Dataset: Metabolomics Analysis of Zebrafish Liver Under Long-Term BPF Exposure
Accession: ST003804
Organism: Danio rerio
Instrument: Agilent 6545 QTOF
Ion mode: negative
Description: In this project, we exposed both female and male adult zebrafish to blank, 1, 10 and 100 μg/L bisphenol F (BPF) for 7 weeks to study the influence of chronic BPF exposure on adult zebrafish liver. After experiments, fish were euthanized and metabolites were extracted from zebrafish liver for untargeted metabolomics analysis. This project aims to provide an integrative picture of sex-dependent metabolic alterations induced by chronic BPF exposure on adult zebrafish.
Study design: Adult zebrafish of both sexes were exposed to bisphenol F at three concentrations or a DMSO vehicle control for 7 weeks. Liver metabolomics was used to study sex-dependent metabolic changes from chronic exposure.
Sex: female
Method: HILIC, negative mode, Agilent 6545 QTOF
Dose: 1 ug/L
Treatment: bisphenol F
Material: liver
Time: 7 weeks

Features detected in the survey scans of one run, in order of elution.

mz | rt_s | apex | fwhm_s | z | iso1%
284.3 | 165 | 3.4e2 | 28 | - | -
966.0 | 165 | 2.9e2 | 18 | - | -
171.1 | 166 | 2.7e2 | 9 | - | -
187.0 | 167 | 4.1e2 | 21 | - | -
101.0 | 170 | 3.7e2 | 21 | - | -
312.1 | 170 | 3.6e2 | 10 | - | -
125.9 | 172 | 3.6e2 | 10 | - | -
71.0 | 175 | 3.3e2 | 14 | - | -
183.0 | 176 | 4.0e2 | 58 | - | -
485.1 | 178 | 2.8e2 | 11 | - | -
85.0 | 179 | 3.0e2 | 20 | - | -
343.1 | 182 | 2.6e2 | 7 | - | -
154.9 | 183 | 4.3e2 | 70 | - | -
93.0 | 183 | 3.5e2 | 29 | - | -
85.0 | 188 | 3.8e2 | 15 | - | -
454.1 | 190 | 4.1e2 | 6 | - | -
180.0 | 191 | 4.2e2 | 18 | - | -
81.0 | 191 | 2.6e2 | 8 | - | -
966.0 | 192 | 2.9e2 | 19 | - | -
101.1 | 193 | 3.3e2 | 6 | - | -
256.2 | 194 | 3.4e2 | 9 | - | -
370.0 | 196 | 3.2e2 | 8 | - | -
232.9 | 197 | 3.3e2 | 39 | - | -
125.9 | 197 | 3.0e2 | 20 | - | -
400.1 | 199 | 2.6e2 | 7 | - | -
101.0 | 200 | 4.3e2 | 41 | - | -
171.1 | 200 | 2.5e2 | 8 | - | -
85.0 | 201 | 3.6e2 | 8 | - | -
256.2 | 201 | 2.8e2 | 6 | - | -
173.0 | 205 | 3.2e2 | 13 | - | -
370.1 | 211 | 3.6e2 | 16 | - | -
256.2 | 211 | 3.2e2 | 12 | - | -
85.0 | 211 | 3.0e2 | 6 | - | -
352.0 | 212 | 2.9e2 | 11 | - | -
83.0 | 213 | 2.8e2 | 19 | - | -
103.0 | 214 | 2.8e2 | 4 | - | -
232.9 | 214 | 2.4e2 | 10 | - | -
146.0 | 215 | 3.1e2 | 13 | - | -
85.0 | 216 | 4.1e2 | 11 | - | -
125.9 | 216 | 2.9e2 | 13 | - | -
101.1 | 219 | 3.7e2 | 13 | - | -
256.2 | 220 | 3.0e2 | 8 | - | -
352.1 | 221 | 4.2e2 | 10 | - | -
154.1 | 227 | 3.1e2 | 6 | - | -
373.0 | 229 | 3.3e2 | 7 | - | -
189.0 | 229 | 3.1e2 | 12 | - | -
184.1 | 230 | 3.9e2 | 17 | - | -
383.0 | 231 | 3.5e2 | 10 | - | -
87.0 | 233 | 3.5e2 | 7 | - | -
215.1 | 233 | 3.4e2 | 8 | - | -
256.2 | 233 | 3.0e2 | 20 | - | -
165.1 | 234 | 3.4e2 | 8 | - | -
101.1 | 234 | 3.4e2 | 8 | - | -
338.1 | 235 | 3.2e2 | 10 | - | -
143.1 | 241 | 4.0e2 | 9 | - | -
763.5 | 242 | 3.8e2 | 5 | - | -
295.2 | 242 | 3.6e2 | 5 | - | -
88.0 | 243 | 2.8e2 | 4 | - | -
587.3 | 250 | 3.2e2 | 6 | - | -
101.1 | 250 | 2.9e2 | 8 | - | -
242.1 | 251 | 4.3e2 | 8 | - | -
125.9 | 251 | 3.5e2 | 32 | - | -
227.0 | 251 | 3.0e2 | 10 | - | -
393.1 | 258 | 3.7e2 | 8 | - | -
336.1 | 264 | 3.8e2 | 18 | - | -
89.0 | 265 | 2.3e2 | 11 | - | -
318.0 | 269 | 3.7e2 | 19 | - | -
141.0 | 270 | 3.5e2 | 21 | - | -
107.0 | 272 | 3.0e2 | 18 | - | -
101.0 | 273 | 3.3e2 | 21 | - | -
325.0 | 274 | 3.8e2 | 10 | - | -
196.1 | 274 | 3.0e2 | 6 | - | -
105.9 | 277 | 3.2e2 | 23 | - | -
123.9 | 277 | 3.0e2 | 6 | - | -
157.1 | 277 | 2.6e2 | 7 | - | -
209.0 | 280 | 4.1e2 | 5 | - | -
293.2 | 280 | 2.7e2 | 6 | - | -
215.1 | 281 | 3.6e2 | 4 | - | -
102.1 | 282 | 4.1e2 | 14 | - | -
101.0 | 282 | 3.7e2 | 19 | - | -
143.1 | 283 | 3.6e2 | 23 | - | -
256.9 | 283 | 3.1e2 | 5 | - | -
169.9 | 284 | 4.0e2 | 7 | - | -
304.7 | 285 | 3.5e2 | 5 | - | -
337.0 | 287 | 4.0e2 | 7 | - | -
81.0 | 288 | 2.3e2 | 6 | - | -
128.0 | 291 | 2.5e2 | 4 | - | -
327.0 | 292 | 4.0e2 | 4 | - | -
157.1 | 292 | 4.0e2 | 15 | - | -
560.9 | 292 | 3.5e2 | 7 | - | -
101.1 | 293 | 3.5e2 | 8 | - | -
89.0 | 293 | 2.9e2 | 9 | - | -
187.0 | 294 | 4.2e2 | 4 | - | -
311.1 | 294 | 3.7e2 | 7 | - | -
105.0 | 296 | 3.4e2 | 5 | - | -
165.0 | 300 | 4.0e2 | 9 | - | -
143.1 | 300 | 3.7e2 | 10 | - | -
248.1 | 300 | 2.9e2 | 5 | - | -
111.0 | 302 | 3.8e2 | 14 | - | -
136.9 | 302 | 3.3e2 | 4 | - | -
85.0 | 307 | 3.2e2 | 10 | - | -
168.8 | 307 | 3.0e2 | 7 | - | -
81.0 | 307 | 2.9e2 | 19 | - | -
140.1 | 308 | 4.1e2 | 41 | - | -
312.0 | 308 | 3.5e2 | 8 | - | -
309.0 | 309 | 3.9e2 | 7 | - | -
157.1 | 309 | 3.6e2 | 33 | - | -
272.9 | 309 | 2.9e2 | 17 | - | -
89.0 | 310 | 3.9e2 | 5 | - | -
293.1 | 311 | 3.6e2 | 27 | - | -
101.0 | 312 | 3.7e2 | 17 | - | -
143.1 | 313 | 3.6e2 | 6 | - | -
152.0 | 314 | 2.9e2 | 7 | - | -
117.0 | 316 | 3.3e2 | 30 | - | -
116.0 | 316 | 3.3e2 | 6 | - | -
131.0 | 317 | 4.0e2 | 5 | - | -
305.0 | 317 | 3.9e2 | 5 | - | -
311.0 | 317 | 3.3e2 | 13 | - | -
173.1 | 319 | 3.8e2 | 5 | - | -
169.1 | 322 | 3.6e2 | 20 | - | -
121.0 | 322 | 3.1e2 | 6 | - | -
360.1 | 322 | 3.0e2 | 4 | - | -
339.0 | 323 | 3.6e2 | 4 | - | -
185.0 | 323 | 3.2e2 | 4 | - | -
171.0 | 323 | 3.1e2 | 5 | - | -
190.0 | 326 | 3.4e2 | 17 | - | -
317.0 | 329 | 4.1e2 | 6 | - | -
140.1 | 329 | 3.7e2 | 29 | - | -
191.1 | 330 | 4.1e2 | 7 | - | -
366.1 | 330 | 3.6e2 | 6 | - | -
101.1 | 331 | 2.5e2 | 10 | - | -
130.0 | 333 | 3.4e2 | 5 | - | -
87.0 | 335 | 4.0e2 | 57 | - | -
123.9 | 336 | 3.8e2 | 43 | - | -
85.0 | 337 | 4.0e2 | 19 | - | -
188.0 | 338 | 3.1e2 | 8 | - | -
145.0 | 339 | 3.3e2 | 19 | - | -
486.1 | 340 | 3.1e2 | 4 | - | -
377.1 | 344 | 2.8e2 | 7 | - | -
157.1 | 346 | 3.3e2 | 25 | - | -
158.0 | 347 | 4.0e2 | 5 | - | -
560.9 | 348 | 3.2e2 | 52 | - | -
190.0 | 349 | 3.1e2 | 10 | - | -
143.1 | 349 | 2.8e2 | 4 | - | -
360.1 | 350 | 4.1e2 | 8 | - | -
105.9 | 350 | 3.7e2 | 58 | - | -
173.1 | 350 | 2.7e2 | 13 | - | -
117.0 | 351 | 2.9e2 | 16 | - | -
209.1 | 352 | 3.2e2 | 4 | - | -
237.1 | 352 | 2.9e2 | 13 | - | -
254.0 | 353 | 3.9e2 | 13 | - | -
169.1 | 353 | 2.8e2 | 10 | - | -
107.0 | 355 | 3.4e2 | 6 | - | -
225.1 | 356 | 4.0e2 | 12 | - | -
473.2 | 356 | 3.3e2 | 8 | - | -
201.0 | 356 | 3.3e2 | 5 | - | -
242.1 | 358 | 3.4e2 | 10 | - | -
345.1 | 358 | 3.2e2 | 4 | - | -
293.2 | 358 | 3.1e2 | 13 | - | -
143.1 | 366 | 3.1e2 | 7 | - | -
374.0 | 372 | 3.5e2 | 5 | - | -
111.9 | 372 | 3.3e2 | 6 | - | -
501.0 | 372 | 3.0e2 | 4 | - | -
143.1 | 377 | 4.2e2 | 13 | - | -
108.0 | 377 | 2.9e2 | 5 | - | -
560.9 | 381 | 2.9e2 | 22 | - | -
146.0 | 384 | 4.0e2 | 6 | - | -
263.1 | 384 | 3.1e2 | 5 | - | -
101.1 | 387 | 3.0e2 | 12 | - | -
481.2 | 389 | 3.7e2 | 4 | - | -
496.2 | 398 | 4.1e2 | 7 | - | -
87.0 | 399 | 3.8e2 | 14 | - | -
173.0 | 399 | 3.1e2 | 7 | - | -
533.1 | 399 | 2.7e2 | 5 | - | -
237.1 | 399 | 2.5e2 | 12 | - | -
165.0 | 400 | 4.1e2 | 24 | - | -
293.2 | 400 | 3.4e2 | 20 | - | -
103.0 | 402 | 3.8e2 | 11 | - | -
81.0 | 403 | 3.3e2 | 14 | - | -
171.0 | 404 | 3.1e2 | 12 | - | -
135.0 | 404 | 3.1e2 | 11 | - | -
635.1 | 408 | 2.8e2 | 4 | - | -
157.1 | 409 | 2.9e2 | 23 | - | -
143.1 | 419 | 3.0e2 | 5 | - | -
81.0 | 423 | 3.0e2 | 13 | - | -
96.0 | 424 | 3.7e2 | 64 | - | -
114.0 | 424 | 3.4e2 | 7 | - | -
365.1 | 426 | 4.2e2 | 6 | - | -
157.1 | 427 | 3.0e2 | 6 | - | -
200.1 | 428 | 3.3e2 | 5 | - | -
87.0 | 428 | 2.8e2 | 15 | - | -
129.0 | 433 | 3.3e2 | 5 | - | -
177.0 | 434 | 3.7e2 | 6 | - | -
173.0 | 437 | 4.0e2 | 8 | - | -
166.1 | 437 | 3.4e2 | 39 | - | -
827.2 | 438 | 3.9e2 | 4 | - | -
647.1 | 438 | 3.3e2 | 4 | - | -
191.0 | 440 | 2.8e2 | 12 | - | -
695.1 | 448 | 4.2e2 | 5 | - | -
85.0 | 448 | 3.4e2 | 16 | - | -
143.1 | 448 | 3.3e2 | 21 | - | -
601.1 | 452 | 4.2e2 | 5 | - | -
327.0 | 452 | 4.0e2 | 5 | - | -
176.9 | 456 | 3.7e2 | 9 | - | -
272.9 | 456 | 2.6e2 | 8 | - | -
81.0 | 459 | 3.7e2 | 72 | - | -
455.0 | 462 | 2.6e2 | 5 | - | -
763.2 | 466 | 3.2e2 | 7 | - | -
535.0 | 468 | 3.5e2 | 5 | - | -
387.0 | 469 | 4.2e2 | 4 | - | -
445.1 | 472 | 3.9e2 | 6 | - | -
161.0 | 472 | 2.9e2 | 13 | - | -
166.1 | 473 | 2.7e2 | 5 | - | -
209.0 | 481 | 3.8e2 | 4 | - | -
143.9 | 481 | 2.8e2 | 14 | - | -
528.0 | 481 | 2.8e2 | 6 | - | -
143.1 | 482 | 3.2e2 | 22 | - | -
554.1 | 483 | 3.9e2 | 4 | - | -
292.1 | 483 | 2.7e2 | 6 | - | -
149.0 | 484 | 4.3e2 | 11 | - | -
115.1 | 486 | 3.7e2 | 94 | - | -
80.0 | 488 | 4.2e2 | 6 | - | -
358.9 | 488 | 4.2e2 | 5 | - | -
77.0 | 492 | 4.2e2 | 47 | - | -
83.0 | 493 | 4.3e2 | 25 | - | -
339.9 | 494 | 3.2e2 | 11 | - | -
372.0 | 494 | 3.2e2 | 6 | - | -
162.0 | 509 | 3.3e2 | 7 | - | -
320.8 | 513 | 3.7e2 | 8 | - | -
276.9 | 514 | 3.3e2 | 7 | - | -
166.9 | 516 | 3.9e2 | 4 | - | -
282.9 | 516 | 2.8e2 | 8 | - | -
81.0 | 517 | 3.0e2 | 6 | - | -
244.9 | 521 | 3.2e2 | 7 | - | -
143.1 | 529 | 2.8e2 | 8 | - | -
339.9 | 535 | 2.5e2 | 8 | - | -
81.0 | 540 | 2.7e2 | 15 | - | -
85.0 | 545 | 2.8e2 | 8 | - | -
293.2 | 547 | 3.2e2 | 34 | - | -
123.0 | 549 | 2.7e2 | 8 | - | -
97.0 | 551 | 3.9e2 | 20 | - | -
339.9 | 551 | 3.1e2 | 18 | - | -
85.0 | 559 | 3.0e2 | 12 | - | -
97.0 | 564 | 3.8e2 | 8 | - | -
145.0 | 567 | 3.3e2 | 22 | - | -
115.1 | 571 | 3.1e2 | 32 | - | -
339.9 | 593 | 2.8e2 | 28 | - | -
143.1 | 596 | 3.8e2 | 15 | - | -
191.0 | 597 | 4.2e2 | 140 | - | -
238.9 | 597 | 4.1e2 | 7 | - | -
115.1 | 606 | 3.6e2 | 51 | - | -
339.9 | 606 | 2.8e2 | 17 | - | -
293.2 | 609 | 3.4e2 | 28 | - | -
339.9 | 639 | 3.2e2 | 19 | - | -
157.0 | 644 | 3.6e2 | 11 | - | -
115.1 | 644 | 3.0e2 | 11 | - | -
339.9 | 653 | 3.0e2 | 9 | - | -
560.9 | 654 | 3.0e2 | 35 | - | -
85.0 | 661 | 2.7e2 | 10 | - | -
157.0 | 664 | 2.5e2 | 10 | - | -
116.9 | 670 | 2.7e2 | 14 | - | -
115.1 | 671 | 3.0e2 | 22 | - | -
339.9 | 678 | 3.0e2 | 35 | - | -
97.0 | 684 | 4.1e2 | 16 | - | -
250.0 | 690 | 3.1e2 | 22 | - | -
97.0 | 701 | 3.0e2 | 8 | - | -
97.0 | 706 | 4.0e2 | 15 | - | -
560.9 | 710 | 2.4e2 | 15 | - | -
293.2 | 725 | 3.9e2 | 196 | - | -
339.9 | 730 | 2.9e2 | 12 | - | -
194.9 | 730 | 2.7e2 | 8 | - | -
115.1 | 754 | 3.1e2 | 34 | - | -
339.9 | 772 | 2.5e2 | 8 | - | -
115.1 | 773 | 2.7e2 | 6 | - | -
97.0 | 779 | 3.4e2 | 26 | - | -
115.1 | 783 | 3.1e2 | 8 | - | -
97.0 | 805 | 3.3e2 | 28 | - | -
97.0 | 860 | 2.6e2 | 17 | - | -
337.9 | 892 | 2.7e2 | 7 | - | -
337.9 | 910 | 2.5e2 | 6 | - | -
133.0 | 942 | 3.5e2 | 10 | - | -
97.0 | 956 | 3.7e2 | 66 | - | -
281.0 | 967 | 3.2e2 | 26 | - | -
246.0 | 967 | 2.9e2 | 24 | - | -
445.0 | 969 | 3.9e2 | 15 | - | -
85.0 | 970 | 3.2e2 | 10 | - | -
183.0 | 974 | 3.5e2 | 22 | - | -
325.0 | 980 | 3.0e2 | 23 | - | -
196.0 | 982 | 3.4e2 | 40 | - | -
265.0 | 983 | 3.0e2 | 28 | - | -
491.0 | 991 | 2.8e2 | 11 | - | -
103.0 | 994 | 2.8e2 | 23 | - | -
183.0 | 998 | 3.1e2 | 11 | - | -
281.0 | 1000 | 3.2e2 | 9 | - | -
325.0 | 1004 | 2.6e2 | 7 | - | -
196.0 | 1016 | 3.1e2 | 18 | - | -
325.0 | 1022 | 3.1e2 | 17 | - | -
183.0 | 1028 | 3.5e2 | 13 | - | -
281.0 | 1028 | 3.3e2 | 39 | - | -
85.0 | 1050 | 2.6e2 | 10 | - | -
246.0 | 1053 | 2.5e2 | 12 | - | -
281.0 | 1061 | 3.3e2 | 18 | - | -
85.0 | 1061 | 2.8e2 | 10 | - | -
246.0 | 1068 | 2.7e2 | 6 | - | -
85.0 | 1075 | 3.0e2 | 23 | - | -
196.0 | 1079 | 3.6e2 | 14 | - | -
265.0 | 1103 | 2.7e2 | 9 | - | -
85.0 | 1114 | 3.4e2 | 21 | - | -
183.0 | 1117 | 3.0e2 | 5 | - | -
325.0 | 1136 | 3.1e2 | 23 | - | -
95.0 | 1137 | 3.0e2 | 7 | - | -
246.0 | 1137 | 2.8e2 | 10 | - | -
491.0 | 1138 | 2.9e2 | 56 | - | -
196.0 | 1141 | 2.8e2 | 18 | - | -
325.0 | 1160 | 2.6e2 | 8 | - | -
491.0 | 1165 | 2.5e2 | 6 | - | -
85.0 | 1168 | 3.2e2 | 8 | - | -
103.0 | 1170 | 3.7e2 | 25 | - | -
183.0 | 1175 | 2.6e2 | 16 | - | -
325.0 | 1176 | 2.7e2 | 13 | - | -
196.0 | 1186 | 2.9e2 | 9 | - | -
246.0 | 1197 | 3.2e2 | 15 | - | -
281.0 | 1199 | 3.5e2 | 29 | - | -
491.0 | 1204 | 2.6e2 | 9 | - | -
103.0 | 1209 | 3.7e2 | 33 | - | -
183.0 | 1217 | 2.6e2 | 6 | - | -
491.0 | 1218 | 3.2e2 | 13 | - | -
196.0 | 1221 | 3.1e2 | 35 | - | -
957.0 | 1225 | 2.4e2 | 12 | - | -
325.0 | 1227 | 2.6e2 | 9 | - | -
85.0 | 1229 | 3.1e2 | 14 | - | -
281.0 | 1230 | 3.8e2 | 14 | - | -
325.0 | 1237 | 2.4e2 | 6 | - | -
491.0 | 1241 | 3.2e2 | 35 | - | -
495.0 | 1241 | 2.7e2 | 8 | - | -
265.0 | 1245 | 2.6e2 | 11 | - | -
129.0 | 1247 | 2.6e2 | 4 | - | -
85.0 | 1251 | 2.8e2 | 5 | - | -
281.0 | 1260 | 3.1e2 | 117 | - | -
103.0 | 1265 | 3.2e2 | 26 | - | -
85.0 | 1272 | 4.0e2 | 49 | - | -
246.0 | 1275 | 2.9e2 | 6 | - | -
95.0 | 1280 | 3.1e2 | 8 | - | -
325.0 | 1285 | 2.7e2 | 29 | - | -
95.0 | 1299 | 2.6e2 | 10 | - | -
491.0 | 1300 | 2.9e2 | 49 | - | -
196.0 | 1314 | 2.8e2 | 22 | - | -
103.0 | 1322 | 3.9e2 | 24 | - | -
246.0 | 1323 | 2.8e2 | 5 | - | -
491.0 | 1335 | 2.9e2 | 22 | - | -
103.0 | 1336 | 3.2e2 | 11 | - | -
196.0 | 1345 | 3.2e2 | 53 | - | -
129.0 | 1349 | 2.3e2 | 12 | - | -
95.0 | 1358 | 4.0e2 | 19 | - | -
85.0 | 1362 | 3.6e2 | 31 | - | -
281.0 | 1364 | 2.7e2 | 10 | - | -
281.0 | 1376 | 2.8e2 | 24 | - | -
495.0 | 1377 | 3.0e2 | 14 | - | -
85.0 | 1380 | 3.7e2 | 19 | - | -
129.0 | 1385 | 3.1e2 | 10 | - | -
103.0 | 1387 | 3.2e2 | 57 | - | -
85.0 | 1402 | 2.6e2 | 6 | - | -
85.0 | 1413 | 3.2e2 | 5 | - | -
103.0 | 1416 | 3.0e2 | 6 | - | -
196.0 | 1422 | 3.6e2 | 9 | - | -
95.0 | 1424 | 3.1e2 | 16 | - | -
495.0 | 1426 | 2.3e2 | 8 | - | -
103.0 | 1427 | 3.8e2 | 10 | - | -
